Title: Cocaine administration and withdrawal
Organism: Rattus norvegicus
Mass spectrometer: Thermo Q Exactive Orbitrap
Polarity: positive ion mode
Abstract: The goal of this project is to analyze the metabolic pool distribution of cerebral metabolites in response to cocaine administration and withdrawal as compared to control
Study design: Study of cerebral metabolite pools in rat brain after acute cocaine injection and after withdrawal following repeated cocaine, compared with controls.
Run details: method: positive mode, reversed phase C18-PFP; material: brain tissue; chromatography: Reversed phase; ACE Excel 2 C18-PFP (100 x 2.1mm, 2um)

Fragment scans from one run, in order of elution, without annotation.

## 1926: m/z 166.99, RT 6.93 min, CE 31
95.13 = 5,
97.11 = 4,
105.08 = 9,
107.15 = 12,
109.02 = 5,
120.10 = 100,
121.17 = 75,
122.29 = 6,
123.13 = 15,
124.16 = 7,
125.19 = 10,
130.21 = 4,
131.21 = 6,
133.99 = 5,
134.97 = 23,
136.07 = 6,
138.17 = 25,
139.04 = 36,
140.11 = 5,
148.18 = 26,
149.07 = 95,
150.09 = 11

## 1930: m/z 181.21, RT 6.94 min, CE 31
133.11 = 56,
134.09 = 100,
135.17 = 39,
136.14 = 4,
149.07 = 26,
152.15 = 6,
153.08 = 4,
154.16 = 3,
161.10 = 2,
162.15 = 7,
163.07 = 14,
164.16 = 6

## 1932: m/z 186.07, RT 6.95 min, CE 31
77.14 = 6,
95.15 = 11,
104.14 = 11,
110.11 = 52,
111.19 = 7,
120.13 = 14,
123.19 = 22,
126.10 = 4,
138.15 = 5,
139.10 = 16,
140.14 = 8,
142.50 = 4,
143.11 = 19,
149.16 = 7,
151.19 = 14,
153.09 = 6,
157.05 = 18,
158.12 = 6,
167.08 = 78,
168.21 = 42,
169.07 = 98,
170.03 = 100

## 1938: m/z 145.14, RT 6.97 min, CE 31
85.11 = 21,
98.18 = 5,
99.09 = 30,
101.98 = 8,
103.09 = 3,
117.11 = 2,
126.26 = 6,
127.06 = 100

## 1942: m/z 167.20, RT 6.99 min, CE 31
95.13 = 4,
105.17 = 10,
107.03 = 11,
108.22 = 3,
109.18 = 8,
111.12 = 4,
120.13 = 74,
121.17 = 70,
123.17 = 23,
124.12 = 5,
125.14 = 17,
126.20 = 3,
130.15 = 3,
131.12 = 7,
134.99 = 13,
136.16 = 5,
138.16 = 15,
139.17 = 43,
140.14 = 6,
148.25 = 17,
149.05 = 100,
150.11 = 25

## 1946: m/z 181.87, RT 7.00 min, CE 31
123.20 = 2,
133.16 = 51,
134.12 = 100,
135.12 = 44,
136.12 = 6,
139.14 = 2,
140.13 = 3,
149.00 = 7,
153.08 = 3,
154.14 = 6,
161.00 = 3,
161.98 = 4,
163.23 = 17,
163.97 = 37,
165.03 = 2

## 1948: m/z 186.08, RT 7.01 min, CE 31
77.03 = 6,
95.09 = 8,
104.15 = 11,
110.13 = 33,
111.20 = 5,
120.00 = 12,
123.13 = 21,
126.14 = 3,
137.98 = 4,
139.12 = 15,
140.14 = 5,
142.98 = 19,
149.10 = 6,
150.61 = 6,
151.23 = 9,
153.16 = 4,
157.24 = 10,
158.24 = 4,
167.10 = 63,
168.27 = 36,
169.03 = 81,
170.09 = 100

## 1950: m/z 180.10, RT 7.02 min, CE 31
105.15 = 5,
121.19 = 2,
123.17 = 3,
132.28 = 10,
133.15 = 77,
134.14 = 83,
135.11 = 17,
137.14 = 4,
145.17 = 5,
146.99 = 7,
147.97 = 3,
149.13 = 2,
150.95 = 73,
152.07 = 26,
153.13 = 4,
161.00 = 21,
162.00 = 68,
163.05 = 100,
165.03 = 2,
179.96 = 3

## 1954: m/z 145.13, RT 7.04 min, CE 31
85.10 = 19,
86.21 = 2,
98.18 = 4,
99.08 = 26,
102.00 = 10,
103.18 = 3,
126.02 = 4,
127.05 = 100

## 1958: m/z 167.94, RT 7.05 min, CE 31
95.18 = 3,
96.19 = 3,
97.15 = 3,
105.13 = 4,
107.15 = 6,
108.32 = 3,
109.17 = 5,
111.15 = 4,
120.27 = 3,
121.13 = 33,
122.17 = 13,
123.18 = 14,
125.18 = 9,
126.23 = 6,
136.01 = 2,
139.09 = 25,
140.15 = 22,
141.12 = 3,
148.34 = 3,
149.11 = 46,
150.03 = 100,
151.15 = 16

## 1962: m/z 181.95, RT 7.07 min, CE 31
123.19 = 2,
133.17 = 50,
134.13 = 100,
135.15 = 44,
136.11 = 7,
140.14 = 2,
148.99 = 3,
153.08 = 4,
154.16 = 6,
160.95 = 2,
162.07 = 4,
163.27 = 20,
163.97 = 52,
165.14 = 3

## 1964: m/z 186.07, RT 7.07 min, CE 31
77.17 = 7,
95.12 = 9,
100.07 = 3,
104.12 = 11,
110.07 = 30,
111.20 = 4,
120.09 = 11,
123.17 = 18,
126.08 = 3,
139.12 = 12,
140.22 = 5,
142.90 = 18,
149.17 = 5,
150.57 = 4,
151.24 = 6,
153.03 = 3,
157.05 = 9,
158.07 = 4,
167.11 = 54,
168.23 = 28,
169.04 = 65,
170.00 = 100

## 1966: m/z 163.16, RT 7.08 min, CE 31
89.07 = 30,
101.06 = 7,
103.08 = 2,
105.07 = 4,
107.14 = 100,
116.28 = 3,
117.08 = 19,
118.05 = 6,
119.02 = 16,
121.17 = 4,
127.11 = 3,
131.03 = 4,
131.99 = 18,
133.21 = 3,
134.03 = 12,
135.06 = 10,
135.97 = 8,
144.13 = 8,
145.13 = 34,
145.96 = 66,
147.12 = 5

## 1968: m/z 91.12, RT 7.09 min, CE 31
63.09 = 3,
73.05 = 100,
73.87 = 3

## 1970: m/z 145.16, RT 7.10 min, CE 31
85.06 = 22,
98.10 = 3,
99.08 = 29,
102.00 = 10,
103.17 = 3,
117.07 = 2,
127.03 = 100

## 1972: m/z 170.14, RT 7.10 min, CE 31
89.23 = 5,
95.10 = 4,
107.17 = 9,
108.06 = 3,
109.20 = 8,
110.13 = 4,
111.18 = 3,
123.11 = 14,
124.07 = 18,
125.09 = 6,
126.09 = 3,
127.10 = 4,
141.13 = 45,
142.10 = 24,
143.04 = 2,
151.08 = 100,
152.12 = 58,
153.14 = 12

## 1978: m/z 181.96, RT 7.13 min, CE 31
122.96 = 2,
133.16 = 49,
134.13 = 100,
135.13 = 41,
136.21 = 5,
153.08 = 3,
154.08 = 5,
162.04 = 4,
163.27 = 15,
163.97 = 56,
165.08 = 2

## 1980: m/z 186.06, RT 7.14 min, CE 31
77.13 = 6,
95.12 = 8,
104.01 = 12,
110.06 = 39,
111.18 = 5,
120.10 = 12,
123.16 = 20,
126.20 = 4,
138.10 = 5,
139.09 = 16,
140.09 = 7,
143.08 = 15,
149.05 = 5,
150.24 = 4,
151.19 = 10,
153.07 = 5,
157.15 = 14,
158.17 = 5,
167.07 = 63,
168.18 = 38,
169.04 = 71,
170.01 = 100

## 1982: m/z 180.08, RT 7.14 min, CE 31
105.10 = 5,
119.15 = 2,
120.32 = 3,
123.12 = 4,
132.17 = 7,
133.10 = 83,
134.14 = 75,
135.11 = 23,
137.15 = 5,
138.10 = 3,
144.16 = 3,
145.17 = 5,
147.03 = 6,
148.04 = 5,
148.94 = 3,
149.98 = 3,
151.04 = 75,
152.14 = 26,
161.01 = 21,
162.01 = 85,
163.12 = 100,
164.95 = 3

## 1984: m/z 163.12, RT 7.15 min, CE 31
89.11 = 30,
101.07 = 7,
103.06 = 4,
105.02 = 5,
106.22 = 10,
107.08 = 100,
116.13 = 3,
117.07 = 22,
118.09 = 4,
119.01 = 15,
120.16 = 3,
121.08 = 5,
127.05 = 4,
131.19 = 5,
132.06 = 19,
134.00 = 7,
135.01 = 12,
136.07 = 7,
144.05 = 8,
145.12 = 35,
145.95 = 49,
147.12 = 5

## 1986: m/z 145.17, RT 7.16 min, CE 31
85.14 = 22,
98.10 = 3,
99.08 = 29,
102.00 = 10,
103.17 = 4,
117.11 = 2,
126.15 = 5,
127.03 = 100

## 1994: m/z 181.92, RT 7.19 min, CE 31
133.11 = 48,
134.14 = 100,
135.11 = 43,
136.11 = 6,
140.07 = 2,
153.16 = 2,
154.04 = 5,
162.01 = 4,
163.23 = 17,
164.00 = 46

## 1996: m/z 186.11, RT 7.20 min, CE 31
77.20 = 6,
95.15 = 9,
104.13 = 10,
110.06 = 37,
111.15 = 6,
120.07 = 14,
123.20 = 22,
125.19 = 3,
126.18 = 4,
138.14 = 6,
139.13 = 15,
140.21 = 7,
141.12 = 4,
142.92 = 18,
149.19 = 5,
151.10 = 16,
157.09 = 15,
158.14 = 5,
167.12 = 65,
168.32 = 41,
169.11 = 98,
170.03 = 100

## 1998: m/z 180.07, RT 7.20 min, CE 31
105.12 = 4,
119.31 = 3,
121.23 = 3,
123.08 = 5,
132.29 = 10,
133.14 = 84,
134.14 = 79,
135.18 = 20,
137.17 = 4,
139.18 = 2,
145.04 = 3,
146.95 = 3,
148.07 = 3,
149.05 = 4,
150.98 = 72,
152.08 = 25,
153.05 = 2,
160.46 = 3,
161.37 = 26,
162.03 = 62,
163.06 = 100,
165.10 = 3

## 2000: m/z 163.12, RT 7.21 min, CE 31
89.07 = 29,
101.14 = 8,
104.98 = 3,
107.05 = 100,
116.21 = 2,
117.05 = 15,
118.14 = 3,
119.00 = 13,
120.08 = 2,
121.13 = 5,
127.14 = 3,
132.03 = 12,
134.02 = 6,
135.01 = 9,
135.93 = 7,
144.02 = 7,
145.11 = 31,
145.97 = 54,
147.12 = 5

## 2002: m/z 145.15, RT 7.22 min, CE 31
85.12 = 23,
86.11 = 2,
98.30 = 4,
99.10 = 28,
101.96 = 10,
103.18 = 3,
117.08 = 2,
126.13 = 5,
127.05 = 100

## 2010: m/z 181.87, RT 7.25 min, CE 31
133.17 = 49,
134.13 = 100,
135.10 = 42,
136.16 = 6,
153.10 = 3,
154.08 = 6,
161.11 = 2,
162.01 = 4,
163.26 = 19,
163.97 = 52,
165.12 = 3

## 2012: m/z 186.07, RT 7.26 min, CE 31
77.14 = 6,
95.13 = 8,
104.13 = 11,
110.17 = 40,
111.09 = 6,
120.08 = 13,
123.18 = 21,
125.18 = 4,
126.15 = 5,
138.24 = 5,
139.11 = 18,
140.03 = 6,
143.05 = 15,
149.18 = 7,
151.07 = 12,
153.05 = 6,
157.10 = 17,
158.22 = 7,
167.05 = 80,
168.20 = 47,
169.10 = 93,
170.00 = 100

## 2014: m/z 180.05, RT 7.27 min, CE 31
105.06 = 6,
107.11 = 2,
121.19 = 3,
123.24 = 4,
132.10 = 9,
133.11 = 80,
134.15 = 69,
135.10 = 19,
137.18 = 5,
138.18 = 3,
145.00 = 5,
146.99 = 3,
148.17 = 2,
149.04 = 3,
150.97 = 66,
152.04 = 25,
161.06 = 21,
162.04 = 80,
163.11 = 100,
165.15 = 2

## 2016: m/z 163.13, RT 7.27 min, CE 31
89.09 = 27,
101.12 = 8,
103.14 = 3,
104.97 = 4,
107.04 = 100,
116.09 = 2,
117.12 = 17,
118.10 = 3,
119.07 = 11,
121.10 = 3,
127.11 = 2,
131.09 = 2,
132.12 = 8,
134.07 = 3,
135.06 = 8,
135.97 = 8,
144.05 = 6,
145.12 = 31,
145.96 = 61,
147.12 = 5

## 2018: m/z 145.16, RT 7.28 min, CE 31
85.13 = 27,
86.13 = 2,
98.10 = 4,
99.15 = 29,
101.95 = 12,
103.11 = 4,
117.09 = 3,
126.16 = 5,
127.04 = 100

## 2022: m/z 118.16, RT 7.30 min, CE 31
56.10 = 2,
58.19 = 2,
59.17 = 4,
70.17 = 2,
71.13 = 6,
72.11 = 100,
73.16 = 3,
74.03 = 2,
75.09 = 13,
76.14 = 2,
90.09 = 8,
91.13 = 4,
99.13 = 4,
100.13 = 24,
101.08 = 13,
118.14 = 9

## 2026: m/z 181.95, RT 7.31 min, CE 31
133.15 = 48,
134.16 = 100,
135.11 = 41,
136.13 = 6,
153.09 = 4,
154.15 = 5,
161.99 = 3,
163.27 = 18,
163.96 = 58,
165.03 = 2

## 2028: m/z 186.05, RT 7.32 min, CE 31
77.14 = 7,
95.04 = 12,
104.13 = 11,
110.10 = 44,
111.20 = 6,
120.05 = 13,
123.11 = 21,
125.07 = 3,
126.09 = 5,
138.09 = 6,
139.10 = 18,
140.14 = 7,
142.88 = 19,
149.12 = 6,
151.14 = 13,
153.09 = 5,
157.16 = 15,
158.16 = 6,
167.07 = 77,
168.31 = 47,
169.10 = 79,
170.10 = 100

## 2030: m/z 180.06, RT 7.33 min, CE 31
95.10 = 2,
105.07 = 4,
119.06 = 4,
120.18 = 2,
121.15 = 3,
123.20 = 5,
133.03 = 100,
134.14 = 79,
135.20 = 22,
136.13 = 3,
137.07 = 5,
138.14 = 2,
145.04 = 5,
147.09 = 3,
149.00 = 3,
150.95 = 50,
152.07 = 25,
153.14 = 3,
161.17 = 26,
162.04 = 71,
163.10 = 100

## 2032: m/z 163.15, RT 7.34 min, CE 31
89.18 = 25,
101.12 = 7,
103.12 = 2,
105.13 = 4,
107.05 = 100,
116.33 = 3,
117.08 = 16,
118.04 = 2,
119.11 = 9,
121.19 = 3,
127.19 = 3,
131.09 = 2,
132.06 = 5,
134.02 = 3,
135.07 = 9,
135.99 = 6,
144.16 = 5,
145.12 = 28,
145.99 = 66,
147.15 = 4

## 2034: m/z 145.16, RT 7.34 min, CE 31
85.13 = 27,
98.28 = 4,
99.10 = 27,
101.99 = 12,
103.19 = 4,
126.12 = 4,
127.05 = 100

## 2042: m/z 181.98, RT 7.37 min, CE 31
105.08 = 3,
133.16 = 46,
134.17 = 100,
135.10 = 40,
136.14 = 6,
140.08 = 2,
153.07 = 2,
154.12 = 4,
162.01 = 4,
163.30 = 16,
163.95 = 41

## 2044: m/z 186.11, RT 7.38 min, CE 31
77.15 = 5,
95.05 = 10,
104.15 = 10,
110.05 = 36,
111.12 = 5,
120.12 = 11,
123.12 = 22,
126.05 = 4,
138.14 = 4,
139.13 = 12,
140.10 = 8,
141.12 = 3,
142.99 = 21,
149.10 = 6,
151.09 = 13,
153.06 = 4,
157.08 = 15,
158.24 = 5,
167.05 = 63,
168.24 = 39,
169.03 = 97,
169.99 = 100

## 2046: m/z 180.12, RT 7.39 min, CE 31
105.14 = 4,
119.14 = 3,
121.22 = 3,
123.03 = 4,
132.13 = 6,
133.11 = 70,
134.13 = 77,
135.17 = 21,
137.11 = 3,
145.13 = 2,
147.01 = 5,
147.99 = 2,
150.91 = 41,
152.07 = 19,
153.15 = 3,
160.98 = 14,
161.99 = 53,
163.16 = 100,
180.11 = 2

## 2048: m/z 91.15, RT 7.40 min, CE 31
72.02 = 5,
73.08 = 100

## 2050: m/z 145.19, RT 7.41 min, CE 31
85.14 = 31,
86.20 = 2,
98.18 = 2,
99.11 = 26,
102.06 = 8,
103.19 = 3,
127.03 = 100,
128.14 = 2

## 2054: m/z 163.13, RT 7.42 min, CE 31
89.14 = 25,
101.21 = 6,
103.18 = 3,
105.14 = 4,
107.07 = 100,
117.09 = 15,
118.03 = 7,
119.05 = 10,
121.11 = 4,
127.08 = 2,
131.90 = 30,
133.31 = 2,
134.02 = 16,
135.07 = 6,
136.09 = 5,
144.08 = 5,
145.13 = 27,
145.94 = 37,
147.11 = 4,
149.26 = 2

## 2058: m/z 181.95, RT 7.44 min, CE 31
105.07 = 3,
121.15 = 2,
123.13 = 2,
133.15 = 47,
134.11 = 100,
135.13 = 42,
136.20 = 7,
149.02 = 3,
153.09 = 2,
154.10 = 4,
162.03 = 3,
163.22 = 14,
163.99 = 32,
165.12 = 3

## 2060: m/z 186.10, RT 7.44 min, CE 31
77.14 = 6,
95.11 = 9,
104.06 = 10,
110.11 = 34,
111.16 = 4,
120.07 = 12,
123.11 = 17,
125.03 = 4,
138.08 = 5,
139.17 = 14,
140.11 = 6,
141.09 = 3,
142.90 = 15,
149.26 = 5,
151.01 = 11,
153.07 = 4,
157.04 = 14,
158.19 = 4,
167.06 = 54,
168.26 = 32,
169.02 = 79,
170.09 = 100

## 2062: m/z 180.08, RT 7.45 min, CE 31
95.17 = 2,
105.15 = 4,
123.17 = 5,
132.51 = 13,
133.13 = 60,
134.14 = 62,
135.20 = 17,
136.17 = 2,
137.19 = 3,
138.07 = 3,
146.94 = 7,
148.05 = 3,
149.02 = 2,
150.02 = 4,
151.01 = 41,
152.07 = 17,
153.24 = 2,
161.21 = 15,
162.01 = 47,
163.06 = 100

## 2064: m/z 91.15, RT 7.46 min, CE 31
59.07 = 3,
61.24 = 2,
63.10 = 2,
71.85 = 7,
73.05 = 100

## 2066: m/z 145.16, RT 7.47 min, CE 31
85.12 = 36,
86.17 = 2,
98.18 = 3,
99.12 = 27,
102.01 = 5,
103.14 = 3,
127.01 = 100

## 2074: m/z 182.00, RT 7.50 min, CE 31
105.00 = 4,
133.15 = 51,
134.14 = 100,
135.11 = 42,
136.16 = 6,
140.13 = 2,
148.98 = 4,
153.24 = 3,
154.08 = 4,
160.94 = 2,
162.00 = 3,
163.28 = 14,
164.03 = 22,
165.13 = 4
